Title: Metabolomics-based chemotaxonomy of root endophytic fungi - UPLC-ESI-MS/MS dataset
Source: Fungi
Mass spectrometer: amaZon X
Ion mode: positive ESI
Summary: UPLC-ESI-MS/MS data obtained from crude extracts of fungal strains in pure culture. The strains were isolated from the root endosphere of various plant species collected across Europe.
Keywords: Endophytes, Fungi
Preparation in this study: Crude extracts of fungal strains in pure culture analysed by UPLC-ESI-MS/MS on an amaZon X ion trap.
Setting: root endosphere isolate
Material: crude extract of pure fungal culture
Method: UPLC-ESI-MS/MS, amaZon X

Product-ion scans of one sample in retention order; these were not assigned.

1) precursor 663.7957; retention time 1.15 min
mz_values <- c(551.217, 607.330, 552.226, 495.120, 608.323, 496.135, 649.179, 449.100, 617.166, 333.871, 564.959, 646.069, 522.115, 550.115, 589.179, 609.242, 638.553, 598.057, 589.803)
intensity_values <- c(100, 100, 43, 40, 29, 26, 5, 4, 4, 3, 3, 3, 3, 3, 3, 3, 2, 2, 2)

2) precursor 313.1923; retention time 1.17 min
mz_values <- c(210.897, 239.027, 257.158, 275.303, 111.114, 108.138, 103.053, 166.084, 268.149, 228.053, 113.051, 296.209, 296.990, 163.130, 136.991, 156.991, 125.052, 281.864, 124.051, 138.990, 172.146, 150.924)
intensity_values <- c(100, 97, 64, 50, 46, 35, 32, 23, 22, 22, 20, 16, 16, 14, 14, 13, 12, 11, 8, 8, 8, 5)

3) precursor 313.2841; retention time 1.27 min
mz_values <- c(257.135, 239.978, 151.088, 109.135, 295.047, 136.934, 111.144, 296.183, 223.990, 106.994, 123.083, 238.865, 273.711, 183.990, 103.084, 239.148, 109.959, 101.041, 193.959, 117.022, 211.082, 121.076)
intensity_values <- c(100, 76, 42, 42, 36, 33, 33, 31, 26, 26, 25, 24, 17, 12, 12, 12, 11, 9, 9, 7, 6, 4)

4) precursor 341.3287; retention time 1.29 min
mz_values <- c(323.038, 285.119, 109.110, 319.834, 312.084, 125.116, 269.960, 248.935, 270.803, 339.255, 215.147, 149.084, 185.147, 268.207, 300.834, 171.053, 108.145, 247.177, 111.053, 187.083, 288.924, 167.111)
intensity_values <- c(100, 76, 59, 59, 46, 45, 41, 41, 28, 28, 25, 20, 19, 14, 14, 13, 11, 10, 9, 8, 6, 5)

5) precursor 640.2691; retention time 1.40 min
mz_values <- c(196.033, 428.087, 460.244, 214.089, 567.210, 564.241, 310.772, 615.741, 427.023, 395.991, 625.912, 605.560, 309.872, 528.242, 500.928, 401.980, 305.928, 355.959, 613.897, 509.835, 239.959, 471.991)
intensity_values <- c(100, 77, 67, 61, 53, 47, 46, 45, 45, 39, 39, 39, 37, 36, 34, 33, 33, 33, 30, 27, 26, 26)

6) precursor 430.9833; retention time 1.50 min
mz_values <- c(309.912, 413.101, 412.168, 383.940, 384.978, 403.080, 312.016, 313.203, 415.147, 316.055, 145.898, 402.897, 225.891, 293.147, 314.116, 421.683, 146.897, 366.875, 409.897, 402.028, 218.990, 406.875)
intensity_values <- c(100, 67, 58, 42, 39, 27, 25, 19, 15, 14, 14, 12, 12, 12, 11, 11, 11, 11, 10, 10, 9, 9)

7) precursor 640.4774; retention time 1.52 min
mz_values <- c(309.925, 214.046, 556.897, 413.183, 196.042, 610.042, 532.115, 620.469, 527.087, 566.194, 567.361, 623.334, 463.667, 593.804, 310.958, 307.928, 612.680, 337.021, 619.531, 356.393, 381.991, 396.019)
intensity_values <- c(100, 78, 73, 67, 63, 49, 42, 39, 34, 32, 32, 32, 32, 31, 30, 30, 30, 30, 29, 29, 28, 28)

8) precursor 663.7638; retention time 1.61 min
mz_values <- c(551.187, 607.298, 552.221, 608.284, 495.117, 496.161, 638.647, 627.585, 647.355, 643.716, 570.928, 607.745, 387.428, 608.452, 218.147, 517.147, 336.036, 555.151, 333.921, 575.022, 644.780, 636.085)
intensity_values <- c(100, 92, 32, 22, 17, 16, 5, 3, 3, 3, 3, 3, 3, 3, 3, 3, 3, 2, 2, 2, 2, 2)

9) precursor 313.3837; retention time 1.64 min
mz_values <- c(109.102, 257.113, 296.087, 186.960, 101.053, 103.096, 137.076, 240.132, 122.968, 166.084, 121.053, 162.834, 110.963, 116.928, 210.022, 229.209, 144.871, 179.927, 130.084, 294.053, 239.928, 150.053)
intensity_values <- c(100, 51, 49, 48, 40, 35, 32, 28, 27, 24, 20, 20, 18, 17, 17, 15, 15, 15, 14, 13, 13, 11)

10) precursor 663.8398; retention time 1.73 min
mz_values <- c(607.318, 551.186, 608.316, 552.239, 495.149, 496.127, 555.772, 631.696, 551.773, 554.960, 616.998, 452.147, 549.307, 644.088, 573.834, 411.897, 603.271, 618.174, 647.400, 662.272, 366.991)
intensity_values <- c(100, 94, 44, 35, 31, 18, 4, 4, 4, 3, 3, 3, 3, 3, 3, 2, 2, 2, 2, 2, 2)

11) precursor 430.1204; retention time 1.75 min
mz_values <- c(310.014, 411.956, 409.946, 339.987, 366.030, 253.935, 384.927, 311.054, 412.929, 383.970, 381.959, 404.176, 413.114, 402.992, 406.784, 363.991, 191.885, 267.938, 309.803, 419.516, 402.331, 420.303)
intensity_values <- c(100, 69, 52, 43, 39, 38, 37, 36, 35, 35, 34, 31, 30, 30, 27, 27, 26, 26, 25, 25, 24, 20)

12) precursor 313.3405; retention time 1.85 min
mz_values <- c(151.147, 257.244, 123.015, 139.011, 296.053, 240.022, 282.272, 183.928, 296.247, 117.049, 152.928, 108.979, 175.022, 145.833, 239.083, 255.022, 121.084, 159.042, 165.072)
intensity_values <- c(100, 83, 77, 60, 54, 48, 44, 40, 40, 37, 22, 21, 16, 13, 10, 8, 7, 4, 3)

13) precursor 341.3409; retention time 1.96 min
mz_values <- c(109.077, 151.194, 139.053, 314.019, 324.180, 311.022, 321.802, 255.248, 111.022, 315.022, 103.053, 121.022, 148.989, 321.048, 250.173, 198.835, 285.267)
intensity_values <- c(100, 87, 72, 66, 61, 47, 45, 34, 33, 33, 21, 20, 9, 7, 7, 6, 5)

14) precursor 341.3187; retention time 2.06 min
mz_values <- c(285.059, 292.772, 181.897, 321.928, 137.055, 202.960, 267.771, 323.959, 153.114, 227.991, 192.995, 249.240, 239.112, 123.018, 283.230, 128.167)
intensity_values <- c(100, 47, 42, 37, 35, 28, 26, 23, 16, 16, 12, 9, 8, 6, 3, 3)

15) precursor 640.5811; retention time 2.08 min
mz_values <- c(309.958, 196.027, 605.317, 198.053, 561.117, 430.803, 613.777, 566.304, 520.178, 620.150, 621.201, 623.959, 398.837, 564.053, 567.116, 590.557, 212.241, 580.624, 604.091, 622.262, 574.960, 576.647)
intensity_values <- c(100, 73, 47, 42, 36, 32, 30, 30, 24, 24, 24, 23, 23, 23, 23, 21, 21, 21, 20, 20, 20, 20)

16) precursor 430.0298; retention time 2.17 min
mz_values <- c(412.073, 309.985, 413.091, 313.193, 410.094, 406.710, 401.814, 411.199, 405.407, 225.988, 403.489, 352.898, 412.414, 395.057, 259.053, 383.990, 385.064, 338.053, 218.940, 402.406, 327.147, 192.928)
intensity_values <- c(100, 66, 36, 35, 35, 29, 29, 26, 24, 21, 21, 20, 19, 18, 16, 15, 13, 13, 13, 13, 12, 11)

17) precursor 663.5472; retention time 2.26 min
mz_values <- c(551.146, 607.343, 495.107, 552.166, 551.310, 496.101, 608.329, 549.353, 383.334, 597.293, 442.928, 517.929, 646.242, 440.055, 628.428, 552.413, 362.834, 643.947, 501.063, 336.173, 335.953, 492.961)
intensity_values <- c(100, 98, 52, 34, 28, 20, 20, 10, 7, 7, 6, 5, 5, 5, 5, 5, 5, 4, 4, 4, 4, 4)

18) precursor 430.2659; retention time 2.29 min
mz_values <- c(309.953, 412.083, 404.474, 403.153, 428.099, 383.968, 404.266, 276.928, 327.897, 413.049, 416.807, 384.984, 402.898, 225.916, 254.928, 402.438, 218.990, 360.709, 291.866, 401.865, 404.729, 301.865)
intensity_values <- c(100, 46, 37, 34, 34, 29, 28, 25, 24, 23, 23, 21, 19, 19, 17, 16, 16, 15, 15, 12, 12, 12)

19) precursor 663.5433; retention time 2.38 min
mz_values <- c(551.203, 607.308, 495.081, 552.243, 608.366, 496.107, 647.337, 450.823, 552.864, 633.338, 615.124, 627.135, 641.460, 653.116, 595.883, 311.178, 634.209, 495.309, 549.215, 606.761, 636.460, 517.902)
intensity_values <- c(100, 100, 31, 29, 23, 19, 9, 6, 6, 5, 5, 5, 5, 5, 5, 5, 4, 4, 4, 4, 4, 4)

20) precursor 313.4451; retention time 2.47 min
mz_values <- c(295.952, 294.897, 257.240, 204.772, 239.991, 296.250, 176.928, 153.061, 258.180, 283.115, 278.085, 296.317, 108.958, 269.947, 184.009)
intensity_values <- c(100, 99, 89, 86, 72, 62, 56, 37, 33, 29, 19, 18, 16, 7, 4)

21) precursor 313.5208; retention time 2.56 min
mz_values <- c(296.048, 257.216, 295.077, 137.053, 111.084, 123.084, 222.803, 278.896, 295.283, 161.022, 198.898, 256.971, 257.992, 241.928, 215.930, 258.271, 252.994, 240.056, 239.832, 187.017, 265.892, 248.229)
intensity_values <- c(100, 92, 35, 31, 22, 19, 17, 14, 13, 12, 11, 11, 11, 10, 8, 7, 6, 5, 4, 4, 3, 2)

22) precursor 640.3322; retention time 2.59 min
mz_values <- c(196.073, 310.030, 214.053, 527.160, 341.772, 563.210, 392.150, 595.584, 325.960, 402.116, 638.597, 528.209, 524.772, 571.959, 385.991, 603.834, 344.803, 613.290, 481.835, 309.116, 630.053, 617.335)
intensity_values <- c(100, 78, 71, 68, 64, 64, 63, 61, 58, 57, 52, 50, 48, 42, 39, 39, 39, 38, 37, 37, 37, 36)

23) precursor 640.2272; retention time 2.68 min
mz_values <- c(620.844, 467.835, 418.805, 310.089, 446.775, 604.924, 562.642, 567.084, 596.022, 565.272, 425.960, 410.777, 426.867, 343.178, 593.989, 487.991, 551.148, 323.022, 638.147, 586.240, 620.241, 394.741)
intensity_values <- c(100, 62, 52, 48, 43, 42, 40, 36, 35, 34, 33, 32, 31, 30, 30, 29, 28, 28, 28, 26, 26, 25)

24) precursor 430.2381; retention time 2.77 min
mz_values <- c(412.079, 385.031, 413.080, 310.023, 404.035, 173.803, 408.334, 414.053, 365.243, 289.960, 219.902, 310.994, 411.822, 308.100, 383.993, 279.085, 401.991, 210.959, 378.656, 392.022, 405.397, 357.180)
intensity_values <- c(100, 51, 44, 36, 22, 19, 17, 17, 15, 15, 13, 13, 12, 12, 10, 9, 9, 9, 9, 9, 8, 8)

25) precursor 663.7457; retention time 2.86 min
mz_values <- c(607.313, 551.213, 495.123, 608.313, 552.245, 496.158, 549.215, 327.027, 606.763, 434.991, 645.351, 617.866, 338.092, 626.429, 602.897, 600.188, 543.868, 648.460, 621.498, 632.929, 601.498, 306.928)
intensity_values <- c(100, 72, 30, 25, 20, 14, 10, 6, 6, 5, 5, 5, 5, 4, 4, 4, 3, 3, 3, 3, 3, 3)

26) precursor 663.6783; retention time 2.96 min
mz_values <- c(607.365, 551.251, 552.204, 495.138, 608.402, 496.083, 643.266, 646.053, 334.080, 571.023, 607.875, 328.054, 374.281, 483.459, 462.147, 645.031, 550.745, 449.185, 325.834, 549.311, 600.191, 619.207)
intensity_values <- c(100, 78, 49, 25, 24, 22, 7, 6, 5, 5, 5, 4, 4, 4, 4, 4, 4, 4, 4, 3, 3, 3)

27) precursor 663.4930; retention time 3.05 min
mz_values <- c(607.317, 551.212, 495.092, 496.046, 552.311, 608.294, 586.867, 607.762, 646.151, 519.063, 620.960, 424.222, 583.491, 608.457, 617.008, 661.303, 639.803, 617.963, 626.054, 549.183, 644.678, 549.465)
intensity_values <- c(100, 91, 35, 31, 30, 25, 7, 7, 7, 7, 5, 5, 5, 4, 4, 4, 4, 4, 4, 4, 4, 4)

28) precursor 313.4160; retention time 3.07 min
mz_values <- c(296.224, 275.898, 280.741, 209.772, 184.017, 257.053, 241.990, 178.020, 294.022, 238.834, 221.208, 111.051, 125.053, 120.958, 204.017, 143.017, 295.892)
intensity_values <- c(100, 77, 52, 39, 35, 28, 20, 15, 14, 11, 10, 9, 9, 8, 6, 6, 5)

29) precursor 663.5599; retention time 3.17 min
mz_values <- c(607.311, 551.173, 495.120, 552.254, 608.308, 496.163, 619.678, 627.138, 602.492, 481.902, 588.404, 417.900, 649.838, 640.201, 301.990, 363.910, 606.397, 644.050, 616.929, 533.053, 631.589, 521.428)
intensity_values <- c(100, 78, 42, 28, 20, 20, 6, 5, 5, 5, 4, 4, 4, 4, 4, 4, 4, 4, 4, 4, 4, 3)

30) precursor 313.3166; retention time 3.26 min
mz_values <- c(144.874, 239.995, 145.084, 296.109, 290.928, 176.980, 146.928, 251.959, 293.991, 184.022, 191.054, 285.053, 239.209, 175.053, 294.279, 292.811, 249.864, 146.051, 309.880, 111.117, 171.114, 288.927)
intensity_values <- c(100, 60, 59, 53, 42, 37, 37, 27, 26, 22, 22, 20, 19, 18, 16, 16, 15, 15, 14, 14, 12, 11)

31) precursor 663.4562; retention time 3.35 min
mz_values <- c(551.180, 607.285, 495.193, 552.108, 496.154, 608.345, 551.648, 607.576, 549.159, 599.054, 335.966, 538.740, 648.250, 615.273, 632.303, 626.084, 520.460, 645.929, 588.014, 590.047, 602.428, 588.678)
intensity_values <- c(100, 98, 51, 30, 29, 26, 14, 10, 10, 8, 7, 7, 7, 7, 6, 6, 6, 5, 5, 5, 5, 4)

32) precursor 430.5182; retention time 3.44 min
mz_values <- c(414.988, 412.155, 411.944, 398.114, 413.288, 366.014, 311.031, 401.861, 371.016, 398.899, 299.922, 264.929, 335.147, 284.929, 402.336, 297.959, 184.053, 375.931, 410.898, 386.240, 353.022, 194.991)
intensity_values <- c(100, 36, 32, 21, 19, 18, 18, 17, 16, 15, 15, 12, 12, 11, 11, 11, 10, 10, 9, 9, 9, 9)

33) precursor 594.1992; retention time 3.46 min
mz_values <- c(546.027, 519.010, 574.011, 357.804, 515.939, 546.216, 413.903, 582.929, 530.138, 530.990, 517.772, 569.283, 533.116, 576.086, 565.991, 341.711, 256.716, 571.085, 538.067, 425.897, 337.741, 356.992)
intensity_values <- c(100, 99, 90, 88, 73, 70, 65, 61, 58, 56, 56, 53, 53, 51, 51, 49, 49, 49, 48, 47, 46, 44)

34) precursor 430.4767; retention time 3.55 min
mz_values <- c(412.075, 410.045, 310.044, 389.865, 355.991, 402.957, 421.272, 415.073, 358.939, 225.889, 267.928, 383.803, 214.052, 365.953, 407.242, 403.461, 247.803, 367.027, 395.866, 316.022, 219.991, 394.051)
intensity_values <- c(100, 26, 23, 20, 20, 19, 18, 17, 17, 16, 16, 15, 14, 14, 14, 13, 13, 13, 11, 11, 10, 10)

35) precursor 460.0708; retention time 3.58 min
mz_values <- c(338.051, 396.929, 358.928, 424.798, 431.202, 439.914, 404.153, 405.303, 342.803, 443.082, 412.737, 296.880, 391.960, 349.085, 371.897, 440.903, 415.062, 419.117, 417.926, 398.834, 399.303, 428.116)
intensity_values <- c(100, 52, 52, 46, 43, 42, 41, 36, 35, 34, 32, 29, 27, 26, 23, 23, 23, 22, 21, 21, 21, 20)

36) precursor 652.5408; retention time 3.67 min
mz_values <- c(440.029, 243.976, 441.003, 244.974, 409.030, 410.039, 226.929, 633.875, 311.133, 634.193, 632.111, 406.871, 604.073, 196.940, 549.960, 439.300, 607.069, 296.027, 590.205, 472.178, 358.769, 560.585)
intensity_values <- c(100, 81, 20, 9, 8, 5, 5, 5, 4, 3, 3, 3, 3, 3, 3, 3, 3, 2, 2, 2, 2, 2)

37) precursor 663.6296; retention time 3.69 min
mz_values <- c(551.207, 607.312, 552.206, 495.106, 496.123, 608.290, 447.880, 598.093, 549.320, 566.116, 496.255, 646.184, 343.928, 652.647, 603.201, 551.624, 468.804, 416.867, 451.053, 644.060, 296.899, 645.731)
intensity_values <- c(100, 98, 57, 39, 22, 21, 11, 7, 7, 7, 6, 6, 5, 5, 5, 5, 5, 4, 4, 4, 4, 4)

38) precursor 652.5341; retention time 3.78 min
mz_values <- c(517.897, 622.116, 589.192, 554.835, 396.916, 322.856, 586.960, 614.166, 617.217, 550.085, 632.037, 626.053, 440.025, 428.758, 498.813, 633.154, 514.147, 594.366, 487.835, 557.554, 611.929, 604.105)
intensity_values <- c(100, 95, 95, 93, 86, 81, 77, 76, 75, 73, 73, 73, 72, 71, 69, 66, 63, 62, 55, 53, 49, 49)

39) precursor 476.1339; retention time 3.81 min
mz_values <- c(458.922, 418.032, 375.928, 458.169, 459.086, 459.870, 459.553, 362.107, 460.092, 454.741, 362.834, 182.022, 258.914, 342.907, 415.915, 429.930, 456.974, 457.931, 230.897, 433.240, 303.991, 449.428)
intensity_values <- c(100, 41, 33, 32, 31, 31, 29, 27, 27, 26, 26, 25, 23, 22, 22, 21, 21, 21, 20, 20, 18, 16)

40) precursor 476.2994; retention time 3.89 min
mz_values <- c(445.892, 446.872, 415.882, 416.895, 443.886)
intensity_values <- c(100, 31, 18, 9, 6)

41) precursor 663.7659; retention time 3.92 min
mz_values <- c(551.182, 607.292, 552.187, 608.306, 495.197, 496.065, 632.942, 552.381, 634.001, 335.949, 461.679, 616.921, 607.514, 653.083, 642.803, 644.818, 645.049, 618.075, 644.240, 491.097, 405.015, 427.837)
intensity_values <- c(100, 80, 44, 33, 29, 13, 10, 10, 9, 9, 8, 8, 7, 7, 7, 7, 6, 6, 6, 6, 6, 5)

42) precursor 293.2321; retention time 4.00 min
mz_values <- c(274.996, 275.982, 257.997, 234.009, 192.052, 259.055)
intensity_values <- c(100, 24, 13, 9, 4, 2)

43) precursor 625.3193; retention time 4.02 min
mz_values <- c(332.962, 275.033, 292.996, 273.920, 258.009, 293.907, 258.957, 334.087, 255.925, 191.955, 242.084, 588.524, 234.014, 220.030, 195.994, 548.147, 332.404, 390.710, 613.803, 589.182, 236.866, 608.149)
intensity_values <- c(100, 62, 57, 40, 28, 25, 13, 13, 11, 10, 10, 9, 9, 9, 9, 8, 8, 8, 8, 7, 7, 7)

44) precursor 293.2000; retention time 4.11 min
mz_values <- c(275.043, 233.953, 276.002, 257.919, 258.088, 192.007, 258.998, 254.897)
intensity_values <- c(100, 12, 12, 11, 5, 4, 3, 2)

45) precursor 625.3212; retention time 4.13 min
mz_values <- c(355.957, 607.212, 343.991, 606.461, 561.050, 602.148, 530.057, 433.803, 548.823, 614.744, 413.778, 590.194, 489.837, 589.081, 272.928, 357.928, 451.030, 549.242, 436.835, 531.148, 197.033, 577.147)
intensity_values <- c(100, 92, 58, 49, 48, 45, 42, 40, 40, 39, 39, 36, 35, 33, 30, 28, 27, 27, 26, 26, 26, 25)

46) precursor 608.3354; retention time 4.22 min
mz_values <- c(591.321, 588.151, 577.039, 458.991, 397.115, 573.366, 467.928, 545.964, 443.991, 561.143, 521.959, 342.928, 503.116, 548.303, 288.899, 547.146, 437.865, 533.147, 595.741, 525.053, 465.803, 560.911)
intensity_values <- c(100, 29, 22, 22, 14, 14, 12, 12, 11, 11, 10, 10, 10, 10, 9, 9, 9, 9, 9, 9, 8, 8)

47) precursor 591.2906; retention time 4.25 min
mz_values <- c(293.094, 574.001, 572.064, 572.945, 556.428, 365.772, 571.223, 336.022, 589.239, 439.835, 500.275, 547.084, 321.028, 473.991, 573.137, 429.053, 305.711, 575.272, 211.209, 366.092, 481.147, 548.960)
intensity_values <- c(100, 88, 85, 73, 61, 60, 46, 45, 40, 38, 37, 35, 33, 33, 32, 32, 30, 28, 28, 28, 28, 27)

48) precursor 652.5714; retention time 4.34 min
mz_values <- c(634.234, 635.237, 589.079, 633.212, 586.973, 632.244, 383.810, 465.773, 617.068, 604.329, 355.777, 588.269, 353.892, 589.973, 276.870, 527.928, 512.088, 440.116, 405.868, 535.272, 399.791, 399.997)
intensity_values <- c(100, 91, 42, 39, 37, 34, 27, 25, 25, 23, 23, 23, 22, 20, 20, 18, 18, 18, 17, 17, 17, 16)

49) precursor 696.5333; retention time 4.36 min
mz_values <- c(427.991, 679.264, 678.071, 634.189, 632.117, 453.940, 398.008, 290.967, 452.842, 426.991, 676.181, 678.819, 631.297, 443.891, 556.030, 486.334, 564.957, 677.127, 429.048, 309.016, 561.530, 419.892)
intensity_values <- c(100, 40, 21, 18, 18, 14, 14, 13, 11, 11, 11, 10, 8, 8, 8, 7, 7, 7, 7, 7, 7, 6)

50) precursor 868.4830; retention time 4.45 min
mz_values <- c(850.566, 851.471, 852.469, 722.455, 866.498, 443.984, 720.388, 704.400, 721.471, 396.097, 445.021, 705.471, 414.180, 723.458)
intensity_values <- c(100, 54, 11, 11, 9, 6, 5, 5, 4, 3, 3, 2, 2, 2)

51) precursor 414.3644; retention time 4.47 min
mz_values <- c(412.132, 394.924, 394.051, 396.099, 338.049, 353.851, 240.938, 371.149, 125.052, 157.093, 412.440, 382.035, 361.879, 364.106, 368.928, 381.036, 255.897, 385.990, 314.929, 384.179, 274.178, 340.898)
intensity_values <- c(100, 76, 55, 51, 43, 42, 31, 27, 26, 26, 23, 22, 20, 20, 20, 19, 19, 19, 17, 17, 17, 16)

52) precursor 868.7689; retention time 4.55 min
mz_values <- c(850.538, 851.483, 852.486, 722.394, 866.465, 704.438, 396.174, 705.420, 444.062, 723.373)
intensity_values <- c(100, 52, 22, 5, 5, 5, 3, 3, 2, 2)

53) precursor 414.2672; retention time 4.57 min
mz_values <- c(396.131, 343.137, 398.104, 399.140, 397.161, 344.085, 144.991, 412.143, 126.130, 342.102, 135.067, 157.033, 161.047, 211.075, 410.134, 400.199, 155.020, 150.024, 159.094, 197.060, 195.009, 384.173)
intensity_values <- c(100, 73, 65, 46, 22, 20, 16, 13, 10, 10, 9, 9, 8, 8, 8, 7, 7, 7, 7, 7, 7, 7)

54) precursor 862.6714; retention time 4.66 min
mz_values <- c(714.345, 844.401, 842.649, 718.348, 481.741, 564.678, 716.342, 444.057, 408.252, 392.116, 475.272, 842.182, 842.957, 816.325, 389.932, 845.551, 370.991, 823.459, 478.022, 787.172, 798.303, 841.885)
intensity_values <- c(100, 65, 58, 52, 51, 49, 49, 49, 46, 41, 41, 36, 35, 35, 34, 32, 32, 31, 31, 30, 30, 30)

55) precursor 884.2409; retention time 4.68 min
mz_values <- c(866.491, 867.518, 738.384, 739.452, 882.470, 864.509, 722.452, 736.370, 414.167, 720.428, 737.398, 782.448, 865.427, 881.502, 326.040, 412.109, 430.149, 394.190, 740.486, 396.099, 810.334, 723.396)
intensity_values <- c(100, 35, 35, 24, 20, 20, 19, 17, 12, 10, 10, 8, 7, 7, 7, 6, 5, 5, 5, 5, 4, 4)

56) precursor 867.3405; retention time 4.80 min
mz_values <- c(720.404, 722.377, 721.403, 412.120, 850.515, 723.453, 414.113, 380.163, 413.160, 720.568, 394.135, 574.373, 395.067, 576.364, 415.174, 396.195, 851.474, 381.201)
intensity_values <- c(100, 54, 45, 31, 16, 13, 11, 10, 8, 8, 7, 5, 3, 3, 2, 2, 2, 2)

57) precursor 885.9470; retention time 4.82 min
mz_values <- c(740.455, 741.400, 866.497, 883.518, 432.140, 738.458, 882.521, 867.544, 722.459, 414.176, 739.412, 723.387, 594.288, 868.441, 433.151, 737.498, 415.139, 412.146, 396.217, 869.521, 429.113, 865.482)
intensity_values <- c(100, 34, 24, 21, 18, 14, 13, 13, 10, 8, 8, 5, 4, 4, 4, 4, 3, 3, 3, 3, 2, 2)

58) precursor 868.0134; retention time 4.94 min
mz_values <- c(722.432, 723.403, 850.506, 378.172, 414.173, 851.496, 415.185, 379.185, 720.473, 866.487, 396.147, 724.439, 576.278, 721.451, 412.150, 704.448)
intensity_values <- c(100, 42, 26, 24, 23, 12, 7, 7, 7, 6, 5, 5, 5, 4, 3, 3)

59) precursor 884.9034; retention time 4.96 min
mz_values <- c(866.556, 867.490, 704.415, 396.157, 705.432, 738.435, 882.539, 412.163, 852.532, 382.160, 722.421, 720.434, 739.401, 853.489, 368.163, 397.127, 414.147, 384.199, 369.168, 721.456, 868.491, 810.400)
intensity_values <- c(100, 55, 54, 28, 26, 22, 19, 19, 17, 17, 14, 13, 12, 11, 11, 11, 10, 9, 7, 6, 6, 6)

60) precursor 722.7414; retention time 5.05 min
mz_values <- c(704.429, 645.062, 378.137, 705.404, 646.087, 576.274, 396.121, 414.165, 663.112, 577.245, 379.112, 706.444, 387.010, 574.304, 628.127, 649.094, 380.154, 356.978, 585.964, 568.033, 627.106, 578.342)
intensity_values <- c(100, 37, 35, 30, 16, 16, 13, 11, 10, 9, 9, 9, 7, 7, 7, 6, 6, 6, 6, 5, 5, 5)

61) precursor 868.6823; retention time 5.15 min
mz_values <- c(850.534, 866.490, 706.456, 851.468, 722.431, 720.456, 707.474, 723.407, 721.426, 560.304, 380.219, 398.184, 412.159, 414.231, 852.503, 394.156, 396.239, 708.470, 561.350, 724.539, 704.493, 705.537)
intensity_values <- c(100, 68, 67, 55, 38, 27, 26, 17, 16, 16, 13, 12, 11, 10, 9, 7, 7, 7, 6, 6, 6, 6)

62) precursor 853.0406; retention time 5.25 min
mz_values <- c(706.453, 707.417, 398.161, 708.436, 399.148, 380.220, 560.380)
intensity_values <- c(100, 43, 22, 11, 5, 2, 2)

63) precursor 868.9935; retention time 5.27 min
mz_values <- c(706.471, 722.437, 398.162, 723.413, 707.417, 399.168, 724.476, 380.073, 560.347, 708.381, 400.255, 467.397, 366.085, 561.209)
intensity_values <- c(100, 96, 57, 41, 30, 14, 14, 9, 5, 5, 2, 2, 2, 2)
